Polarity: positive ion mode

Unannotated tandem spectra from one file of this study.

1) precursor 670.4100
strong (>30%): 226.1429 252.1704 280.1655 282.1793 298.1756 369.2427 397.2422 398.2501 484.2754 579.3502 597.3644 627.3806
medium (5-30%): 167.0781 185.0904 208.1321 300.1902 381.2162 399.2518 462.2750 466.2656 473.2722 481.2739 569.3650 590.0234 595.3597 595.6959 596.0328 598.3654

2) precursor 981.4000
strong (>30%): 539.2178 599.3528 851.3809 852.3706 909.4244 953.3966 963.6868 964.5247
medium (5-30%): 456.1075 469.8723 515.9229 538.0032 556.0304 582.1101 600.3828 696.3324 724.0819 830.4093 847.4336 866.2957 868.3722 919.3962 932.3519 936.5520 939.6179 949.3702 954.4916 965.1921

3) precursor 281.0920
strong (>30%): 167.0589 192.0652 195.0555 237.0671 265.0598
medium (5-30%): 140.0484 220.0608 251.0460 266.0671 281.0892 281.0939

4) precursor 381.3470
strong (>30%): 197.0113 319.1908 337.1094
medium (5-30%): 198.0114 293.1047 313.0235 320.1909 338.1095
weak (<5%): 129.0041 145.9226 183.0098 223.0140 231.0149 232.0150 294.1048 301.1056 309.1064 363.0287 364.1956

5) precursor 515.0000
strong (>30%): 240.2510 276.2967 497.4704
medium (5-30%): 212.2111 241.2520 258.2551 469.4946 470.5070 498.4511
weak (<5%): 194.1732 230.2671 277.2748 327.2728 345.3621 410.4963 479.5093 487.4988

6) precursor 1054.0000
strong (>30%): 558.3889 641.4266 642.4204 648.2296 770.4678 771.4739 780.3768 939.6474 940.0581 1035.6660
medium (5-30%): 227.2119 410.7498 410.8959 411.0266 559.3866 609.3886 627.4039 648.0587 648.5663 649.4029 649.5941 740.4733 751.1802 940.2131 940.5005 1036.6737 1047.0138 1047.4113

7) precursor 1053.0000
strong (>30%): 410.7482 558.3898 641.4247 642.4267 648.2199 770.4704 771.4727 939.6419
medium (5-30%): 227.2133 410.8994 411.0240 522.9151 559.3925 627.4030 648.0496 648.5745 648.9343 649.5917 650.1310 740.4848 780.3788 787.3986 939.8478 940.0617 940.2137 940.4968 1035.6725 1036.6676

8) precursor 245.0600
strong (>30%): 142.0333
medium (5-30%): 80.0502 108.0455 114.0381 143.0361 170.0273 245.0607
weak (<5%): 68.0505 96.0454 199.0542

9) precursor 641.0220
strong (>30%): 344.9817
medium (5-30%): 191.0203 240.9725 274.9756 282.9838 300.9944 315.0086 345.9863 386.9947 448.9962
weak (<5%): 450.0016

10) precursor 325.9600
strong (>30%): 283.2638
weak (<5%): 284.2662

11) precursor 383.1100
strong (>30%): 159.1165 300.2324
medium (5-30%): 117.0703 131.0838 133.1017 143.0876 173.1332 185.1324 255.2107 301.2357
weak (<5%): 109.1026 114.0894 145.0999 160.1228 174.1349 181.1036 186.1322 187.1460 199.1499 213.1620 223.1439 241.1553 300.1369 380.2868

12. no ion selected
strong (>30%): 147.0431
medium (5-30%): 119.0483
weak (<5%): 91.0541

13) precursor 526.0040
strong (>30%): 86.9939 143.9037 250.0071 304.1434

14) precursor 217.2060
strong (>30%): 154.9776 173.0579 199.0754
medium (5-30%): 110.9450 119.1318 122.9550 128.8395 131.0148 133.1042 135.1124 144.9969 147.0668 149.1047 161.0589 171.0010 175.0508 185.1240 189.0148 202.1232
weak (<5%): 89.0317 115.0128 142.0163 143.0726 156.8714 173.9939 200.9192 203.2598 214.1926

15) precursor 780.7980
strong (>30%): 108.0867 115.0752 117.0909 137.1082 157.1020 157.1212 166.1281 175.1314 215.1484 233.1749 583.3915
medium (5-30%): 99.0808 186.1228 228.8150 273.1898 373.2469 409.2670 417.2675 479.3151 496.3351 504.3395 505.3293 525.3482 556.7089 621.4047 679.4592 707.4811 737.5048

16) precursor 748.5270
strong (>30%): 746.0125 746.2594 746.5151 746.7624 747.0181
medium (5-30%): 117.0911 186.1245 409.2707 431.2805 438.2866 447.2931 467.3089 473.9826 474.3142 489.3248 496.3356 525.3499 576.3830 583.3943 583.8973 605.4042 612.4171 634.4306 641.4398 670.4554 670.9534 735.2540 745.5093

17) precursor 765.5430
strong (>30%): 765.5414
medium (5-30%): 186.1245 198.9734 380.2439 389.2513 409.2651 438.2901 438.7924 467.3097 473.9856 493.3264 496.3309 496.8299 512.6766 525.3514 532.3604 551.3651 554.3721 554.8754 583.3972 583.8950 612.4199 612.9208 641.4319 641.9384 670.4562 699.4753 728.4985

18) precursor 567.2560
strong (>30%): 567.2612
weak (<5%): 81.0708 91.0550 105.0699 124.0875 149.0966 157.1008 189.1243 205.1195 310.3072 475.2491 482.4540 505.2520

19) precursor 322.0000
strong (>30%): 192.1134 193.0973 210.1240
medium (5-30%): 113.0597 236.1035 292.1659 304.1661

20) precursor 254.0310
strong (>30%): 193.8778 212.9414 236.0670
medium (5-30%): 195.9196 208.1566 210.0722 210.9425 211.9387 218.1735 221.7462 226.0397 230.7984 237.0247
weak (<5%): 139.9557 164.1300 174.8725 184.1406 195.0823 209.0515 225.0189 227.1577 239.0431

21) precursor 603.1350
strong (>30%): 603.1352
medium (5-30%): 585.1245

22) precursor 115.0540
strong (>30%): 115.0545
medium (5-30%): 69.0706 70.0659 72.9378 74.9382 79.0548 88.0763 96.0812
weak (<5%): 55.0187 55.0551 58.0659 67.0550 68.0501 69.8991 70.0293 71.0499 72.0814 80.0581 83.0133 86.0968 87.0446 89.0390 90.9483 92.9485 95.0860 97.0652 113.0240 113.0348

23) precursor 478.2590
strong (>30%): 67.0523 86.0967 95.0853 149.0213 159.0956 196.1283 196.1329 198.0877 207.0320 267.0047 280.0890 281.1200 297.0843 297.1192 307.1372 355.0692 370.1923 373.1847 411.2319
medium (5-30%): 153.0666 215.1157 270.1264 439.1914

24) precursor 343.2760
strong (>30%): 240.2111 240.2178 240.2246 240.2314
medium (5-30%): 192.0862 192.0923 241.2135 241.2203 241.2270 241.2338 324.9172
weak (<5%): 60.9425 134.0328 173.1786 213.8779 218.1703 239.1162 239.1702 241.2067 241.2406 266.7663 269.0885 281.7443 284.0351 299.2723 309.9154 325.0746 331.2429

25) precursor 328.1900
strong (>30%): 140.0336 226.0857 232.0969 258.1107 328.1924
medium (5-30%): 55.0546 67.0544 81.0695 95.0855 105.0702 109.1013 119.0854 124.0395 154.0504 178.0498 198.0909 202.0847 212.0701 214.0846 220.0970 234.1122 240.1027 241.1086 244.0968 246.1132 254.1182 272.1278 282.1476

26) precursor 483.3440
strong (>30%): 123.0418 181.0836
medium (5-30%): 81.0699 95.0856 121.0624 137.0570 177.0882 193.0835 195.0990 221.1153 223.0939 235.1312 237.1103 253.1419 295.1513 351.1767

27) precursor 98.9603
strong (>30%): 57.0331 57.9338 59.9295 81.0697
medium (5-30%): 41.0263 41.0400 43.0138 43.0182 54.9854 55.0523 58.9328 79.0533 85.9310 98.9622
weak (<5%): 44.0487 44.0531 53.0275 68.9638 71.9404 80.9724

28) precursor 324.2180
strong (>30%): 58.0660 72.0779 89.8974 91.0549 100.0454 106.8833 149.0235 207.9652 230.1054 271.3377 304.3398 318.9328
